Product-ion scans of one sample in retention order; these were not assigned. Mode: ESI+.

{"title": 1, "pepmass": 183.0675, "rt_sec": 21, "peaks": [[166.0279, 7.7], [165.0325, 2.9], [150.9606, 5.9], [147.0217, 16.0], [138.0592, 2.6], [137.0553, 13.1], [136.0528, 70.0], [128.0130, 3.7], [124.9780, 2.6], [124.0224, 3.6], [123.0203, 51.8], [120.0259, 9.2], [119.0245, 46.6], [118.0444, 3.6], [117.0330, 3.0], [112.0147, 2.7], [109.0398, 8.7], [107.0240, 7.6], [106.9646, 4.4], [105.0185, 4.8], [104.0803, 24.8], [101.9715, 3.7], [99.0169, 6.3], [98.9503, 2.7], [97.9412, 3.5], [96.0262, 3.0], [95.0224, 43.2], [92.0296, 11.6], [91.0261, 100.0], [87.0168, 3.0], [85.0002, 17.0], [83.0212, 12.9], [77.0082, 5.9], [71.0170, 3.8], [69.0018, 23.7], [60.9972, 2.7]]}

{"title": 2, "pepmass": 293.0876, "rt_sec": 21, "peaks": [[291.1170, 28.5], [276.1315, 32.6], [276.0932, 7.6], [274.1136, 9.1], [258.1206, 13.6], [258.0823, 12.8], [257.0420, 9.3], [246.1209, 11.1], [239.0308, 9.5], [232.0646, 8.3], [230.1227, 34.1], [230.0874, 26.9], [221.0173, 10.2], [212.1123, 8.3], [212.0758, 19.0], [202.0425, 100.0], [201.0348, 15.3], [193.0407, 31.3], [175.1001, 42.7], [175.0655, 9.0], [171.0203, 11.5], [162.0148, 12.1], [161.0474, 10.1], [156.0157, 17.3], [146.0589, 13.5], [138.0116, 13.9], [130.0703, 17.8], [130.0260, 22.9], [129.0085, 15.8], [116.0458, 19.3], [112.0616, 25.4], [98.9481, 8.4], [97.0005, 10.7], [86.0315, 7.4], [84.0521, 11.9], [70.0353, 24.1]]}

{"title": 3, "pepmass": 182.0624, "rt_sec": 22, "peaks": [[147.0224, 5.0], [137.0560, 4.1], [136.0524, 55.2], [124.0235, 2.8], [123.0198, 42.8], [120.0277, 4.1], [119.0248, 59.6], [118.0403, 8.8], [109.0382, 3.5], [107.0229, 19.9], [105.0188, 7.0], [103.0281, 4.1], [95.0219, 42.8], [92.0306, 6.5], [91.0264, 100.0], [77.0084, 5.8], [65.0066, 2.1]]}

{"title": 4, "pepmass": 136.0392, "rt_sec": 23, "peaks": [[136.0388, 66.0], [120.0122, 6.8], [119.0102, 100.0], [110.0094, 7.4], [109.0243, 4.7], [107.0263, 2.3], [94.0128, 7.0], [91.9967, 17.0], [91.0256, 5.4], [66.9985, 2.2]]}

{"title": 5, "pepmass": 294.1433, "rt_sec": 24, "peaks": [[277.1318, 3.0], [276.1301, 27.0], [259.1230, 5.0], [258.1199, 44.0], [248.1357, 4.7], [231.1260, 13.5], [230.1231, 100.0], [213.1149, 2.7], [212.1118, 30.0], [210.0957, 4.3], [202.0487, 2.6], [194.0994, 4.9], [174.0558, 2.0], [170.0978, 5.4], [168.0817, 3.4], [164.0864, 8.0], [161.0471, 21.3], [156.0450, 3.6], [144.0781, 5.2], [143.0356, 8.6], [138.0319, 2.6], [136.0390, 2.8], [132.0791, 11.1], [128.0833, 11.5], [127.0149, 8.0], [112.0135, 7.4], [100.0119, 2.4], [99.0159, 2.1], [98.0688, 5.6], [97.0008, 7.1], [88.0108, 8.4], [87.0034, 6.1], [86.0677, 12.5]]}

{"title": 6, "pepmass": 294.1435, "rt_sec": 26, "peaks": [[276.1309, 20.6], [259.1240, 3.7], [258.1198, 47.9], [248.1351, 5.5], [232.1329, 3.5], [231.1263, 10.1], [230.1236, 100.0], [220.0650, 4.7], [213.1133, 3.1], [212.1116, 39.9], [210.0938, 6.9], [194.0995, 3.5], [182.0971, 3.5], [170.0988, 4.1], [168.0824, 6.9], [164.0855, 5.8], [161.0480, 18.8], [156.0440, 4.7], [145.0275, 4.3], [144.0797, 2.8], [144.0419, 3.4], [143.0349, 8.9], [140.0846, 2.6], [138.0325, 4.5], [136.0388, 5.7], [132.0788, 8.9], [128.0835, 14.4], [127.0132, 5.5], [112.0137, 9.6], [110.0342, 3.0], [98.0685, 7.5], [97.0002, 4.2], [88.0109, 7.6], [87.0026, 6.6], [86.0680, 9.8], [85.0011, 2.4]]}

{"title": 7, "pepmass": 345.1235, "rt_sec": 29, "peaks": [[345.1233, 5.0], [330.0922, 8.7], [329.1003, 3.2], [328.0974, 29.2], [274.0447, 2.7], [260.0207, 2.8], [259.0175, 24.9], [258.0201, 8.9], [257.0177, 100.0], [229.0129, 2.9], [216.9837, 2.4], [202.9589, 2.3], [201.9541, 26.6], [200.9626, 9.6], [199.9568, 92.8], [198.9729, 7.7], [161.0010, 2.1], [84.0534, 2.3], [72.0496, 10.8]]}

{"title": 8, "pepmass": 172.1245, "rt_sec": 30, "peaks": [[156.1011, 10.9], [155.0964, 78.6], [149.9917, 4.3], [128.9659, 3.9], [128.0669, 6.7], [128.0255, 6.4], [127.0625, 100.0], [113.0467, 11.1], [98.0328, 26.9], [84.0514, 26.8], [72.9543, 9.0], [68.9660, 7.2]]}

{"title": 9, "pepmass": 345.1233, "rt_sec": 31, "peaks": [[345.1216, 9.9], [331.0975, 8.5], [330.0907, 9.6], [329.1001, 7.0], [328.0943, 46.9], [274.0446, 6.3], [271.0344, 6.7], [262.1378, 7.0], [259.0169, 30.0], [258.0226, 9.3], [257.0184, 100.0], [227.0528, 7.5], [216.0724, 5.1], [201.9570, 20.4], [200.9584, 10.4], [199.9561, 86.8], [198.9752, 5.6], [155.0958, 8.7], [112.0859, 8.9], [72.0521, 9.9]]}

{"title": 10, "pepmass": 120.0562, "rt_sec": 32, "peaks": [[120.0565, 18.1], [118.0401, 9.6], [105.0419, 3.8], [105.0191, 41.0], [104.0302, 18.0], [103.0280, 100.0], [102.0171, 4.1], [96.0269, 4.1], [95.0209, 26.3], [92.0311, 9.6], [91.0268, 34.3], [77.0086, 44.5]]}

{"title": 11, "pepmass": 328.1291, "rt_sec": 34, "peaks": [[310.1177, 21.4], [293.1121, 7.2], [292.1053, 56.0], [265.1137, 14.8], [264.1095, 77.1], [246.0970, 23.5], [244.0814, 7.4], [228.0868, 4.2], [210.0746, 4.1], [202.0675, 10.3], [198.0740, 7.1], [186.0708, 4.7], [182.0771, 3.9], [178.0674, 13.2], [174.0715, 5.0], [166.0663, 27.1], [162.0708, 19.9], [161.0474, 14.3], [144.0587, 11.0], [143.0358, 14.6], [134.0737, 6.8], [133.0607, 6.4], [132.0578, 75.2], [131.0248, 7.2], [130.0409, 11.8], [128.0473, 4.1], [127.0147, 11.0], [121.0605, 8.6], [120.0564, 100.0], [117.0437, 5.3], [112.0139, 6.7], [105.0435, 4.6], [103.0273, 8.8], [97.0016, 9.8], [91.0258, 5.8], [87.0035, 4.4]]}

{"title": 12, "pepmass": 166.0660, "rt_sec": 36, "peaks": [[121.0591, 8.2], [120.0563, 100.0], [119.0478, 2.5], [107.0225, 2.3], [105.0183, 7.1], [104.0312, 7.1], [103.0277, 82.7], [95.0223, 3.7], [93.0422, 6.8], [91.0263, 9.0], [79.0253, 4.7], [77.0088, 10.6]]}

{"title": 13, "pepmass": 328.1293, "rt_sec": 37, "peaks": [[310.1195, 34.8], [293.1135, 9.5], [292.1059, 66.1], [265.1128, 18.0], [264.1099, 100.0], [247.0989, 8.9], [246.0986, 43.0], [244.0821, 9.3], [228.0854, 8.2], [204.0852, 5.4], [202.0686, 11.5], [198.0742, 7.9], [184.0542, 6.5], [178.0658, 15.5], [171.0597, 5.7], [166.0671, 25.8], [162.0695, 15.1], [161.0469, 28.6], [144.0553, 7.4], [143.0351, 12.4], [134.0758, 8.4], [133.0620, 6.6], [132.0580, 77.7], [131.0263, 9.4], [130.0409, 22.0], [127.0123, 6.9], [121.0580, 5.6], [120.0566, 86.9], [112.9976, 5.6], [112.0139, 11.4], [107.0227, 6.1], [105.0427, 9.4], [103.0289, 8.6], [97.0024, 7.9], [91.0262, 7.8], [87.0024, 11.5]]}

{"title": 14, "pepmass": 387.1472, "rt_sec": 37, "peaks": [[387.1498, 12.3], [372.1240, 5.9], [371.1196, 6.6], [370.1179, 19.8], [353.0908, 4.3], [330.0932, 15.0], [328.0961, 36.9], [328.0581, 4.3], [260.0153, 4.3], [259.0172, 29.3], [258.0488, 4.0], [258.0191, 10.2], [257.0182, 100.0], [220.1013, 12.7], [205.0511, 5.7], [202.0912, 6.8], [201.9544, 7.3], [200.9631, 5.3], [199.9570, 70.9], [198.9828, 4.0], [194.0505, 3.8], [164.0394, 3.5], [115.0809, 3.7], [114.0770, 37.2], [97.0482, 10.6], [90.0277, 5.4]]}

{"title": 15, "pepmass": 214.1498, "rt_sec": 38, "peaks": [[214.1490, 6.4], [197.1219, 8.3], [156.0988, 5.2], [155.0967, 100.0], [154.1125, 14.2], [114.0481, 2.3], [113.0458, 67.7]]}

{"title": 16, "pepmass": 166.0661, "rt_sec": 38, "peaks": [[121.0592, 12.1], [120.0561, 100.0], [105.0191, 6.7], [104.0325, 5.5], [103.0278, 79.1], [102.0184, 2.6], [95.0219, 3.8], [93.0422, 8.7], [91.0253, 4.5], [84.9314, 9.8], [79.0233, 2.3], [77.0093, 11.0]]}

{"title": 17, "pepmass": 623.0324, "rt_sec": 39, "peaks": [[623.0314, 100.0], [558.0144, 30.4], [541.0070, 8.9], [540.0037, 91.3], [477.9856, 33.1], [475.9901, 17.0], [457.9778, 5.1], [455.9833, 15.5], [415.9676, 9.9], [413.9709, 10.0], [393.9643, 19.0], [351.9508, 6.4], [331.9458, 7.6], [289.9320, 4.0]]}

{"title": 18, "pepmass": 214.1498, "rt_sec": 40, "peaks": [[214.1498, 7.4], [197.1218, 10.8], [156.1004, 6.1], [155.0968, 100.0], [154.1123, 13.1], [113.0458, 53.1]]}

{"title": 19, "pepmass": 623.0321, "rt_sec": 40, "peaks": [[623.0321, 100.0], [558.0153, 24.0], [541.0061, 9.1], [540.0041, 72.3], [477.9850, 26.2], [475.9903, 14.5], [455.9834, 14.5], [415.9654, 11.4], [413.9711, 9.3], [393.9645, 14.3], [351.9520, 6.5], [331.9455, 6.3], [289.9312, 4.5]]}

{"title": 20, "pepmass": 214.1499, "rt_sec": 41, "peaks": [[214.1497, 5.9], [197.1222, 7.6], [156.0999, 6.2], [155.0967, 100.0], [154.1125, 13.7], [113.0457, 61.9], [101.0442, 2.0]]}

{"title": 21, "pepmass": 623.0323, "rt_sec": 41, "peaks": [[623.0316, 100.0], [558.0159, 24.1], [541.0073, 9.0], [540.0039, 79.0], [478.9827, 3.8], [477.9842, 30.7], [475.9904, 15.9], [457.9801, 5.2], [455.9822, 13.5], [415.9666, 9.3], [413.9709, 9.3], [393.9643, 15.4], [351.9526, 6.8], [331.9447, 7.4], [289.9312, 3.9], [287.9350, 3.8]]}

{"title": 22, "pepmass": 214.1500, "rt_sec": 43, "peaks": [[214.1491, 5.2], [197.1211, 8.6], [156.0996, 5.6], [155.0966, 100.0], [154.1123, 12.8], [114.0494, 2.5], [113.0455, 56.7]]}

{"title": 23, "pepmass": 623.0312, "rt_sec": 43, "peaks": [[623.0317, 100.0], [558.0142, 24.6], [541.0081, 9.5], [540.0045, 83.2], [478.9861, 4.1], [477.9853, 28.0], [475.9898, 16.4], [457.9785, 4.5], [455.9825, 14.5], [415.9667, 10.8], [413.9729, 9.5], [393.9636, 17.5], [351.9504, 6.1], [331.9449, 7.9], [289.9335, 4.9]]}

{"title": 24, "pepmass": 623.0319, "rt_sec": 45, "peaks": [[623.0320, 100.0], [559.0176, 3.7], [558.0151, 27.7], [541.0085, 8.4], [540.0042, 82.9], [477.9857, 35.4], [475.9901, 18.4], [457.9788, 5.2], [455.9836, 16.6], [415.9659, 11.9], [413.9707, 11.2], [395.9623, 3.9], [393.9639, 18.2], [351.9519, 7.7], [333.9422, 4.3], [331.9441, 9.1], [290.9159, 4.1], [289.9326, 5.9], [287.9365, 4.3], [269.9252, 4.2]]}

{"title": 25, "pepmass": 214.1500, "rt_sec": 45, "peaks": [[214.1492, 8.3], [197.1210, 14.4], [172.1250, 3.0], [156.0994, 7.3], [155.0968, 100.0], [154.1122, 11.8], [114.0482, 3.6], [113.0452, 52.1], [84.9315, 6.4]]}

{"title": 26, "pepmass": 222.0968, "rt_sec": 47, "peaks": [[176.0877, 84.9], [159.0809, 10.5], [158.0756, 100.0], [148.9962, 4.0], [148.0906, 5.4], [144.0550, 5.4], [143.0500, 18.0], [134.0711, 4.8], [132.0616, 4.1], [130.0408, 8.7], [129.0466, 11.9], [120.0558, 14.9], [119.0478, 69.9], [118.0404, 18.9], [117.0366, 9.6], [115.0295, 4.1], [105.0439, 8.9], [103.0290, 10.2], [91.0263, 11.7], [84.9286, 4.5]]}

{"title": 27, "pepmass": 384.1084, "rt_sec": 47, "peaks": [[257.0205, 5.1], [252.0577, 100.0], [234.0456, 28.0], [206.0522, 19.1], [198.0647, 5.2], [192.0346, 12.5], [188.0380, 16.0], [162.0571, 23.5], [148.0477, 4.7], [136.0391, 19.1]]}

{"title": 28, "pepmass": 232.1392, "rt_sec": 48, "peaks": [[232.1357, 8.9], [189.0822, 6.6], [188.9955, 8.9], [188.1351, 5.5], [173.0589, 16.0], [144.0794, 9.7], [122.9857, 6.2], [86.0672, 12.6], [86.0042, 8.7], [84.9999, 100.0]]}

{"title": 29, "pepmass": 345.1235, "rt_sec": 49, "peaks": [[345.1205, 2.3], [330.0945, 7.1], [329.0992, 2.9], [328.0961, 33.4], [274.0470, 5.2], [259.0152, 23.7], [258.0207, 6.2], [257.0187, 100.0], [227.0197, 2.6], [212.0130, 2.6], [211.0205, 6.7], [210.0142, 12.9], [202.9571, 2.7], [201.9544, 21.9], [200.9604, 11.5], [199.9565, 93.5], [198.9750, 2.4], [196.0423, 2.5], [183.0932, 2.4], [72.0506, 11.6]]}

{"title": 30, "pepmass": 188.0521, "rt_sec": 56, "peaks": [[179.9365, 3.5], [177.9366, 5.0], [170.0425, 15.0], [169.0791, 2.7], [161.9276, 5.6], [159.9277, 47.2], [147.0450, 4.6], [146.0392, 21.9], [144.0576, 23.8], [143.0505, 76.6], [142.0428, 23.9], [131.9340, 3.8], [130.0406, 3.5], [127.0334, 3.2], [126.0677, 5.8], [123.9454, 5.5], [119.0419, 4.1], [118.0405, 100.0], [117.0323, 11.6], [116.0340, 2.8], [115.0289, 41.5], [112.0863, 16.6], [108.9162, 12.1], [106.9183, 65.7], [105.0417, 3.1], [105.0216, 4.9], [98.0329, 3.6], [97.9518, 10.3], [96.9555, 3.5], [95.9487, 9.7], [91.0264, 25.8], [84.0522, 10.7], [82.9183, 3.6], [81.0402, 5.4], [72.0539, 3.6]]}

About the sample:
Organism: Clavariadelphus occidentalis
MS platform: impact HD
Study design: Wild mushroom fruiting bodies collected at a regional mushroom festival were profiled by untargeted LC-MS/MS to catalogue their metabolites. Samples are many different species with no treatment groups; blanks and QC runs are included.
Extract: methanol
Setting: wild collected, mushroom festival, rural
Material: mushroom fruiting body tissue
Study: Mount Pisgah Mushrooms 2019 Samples
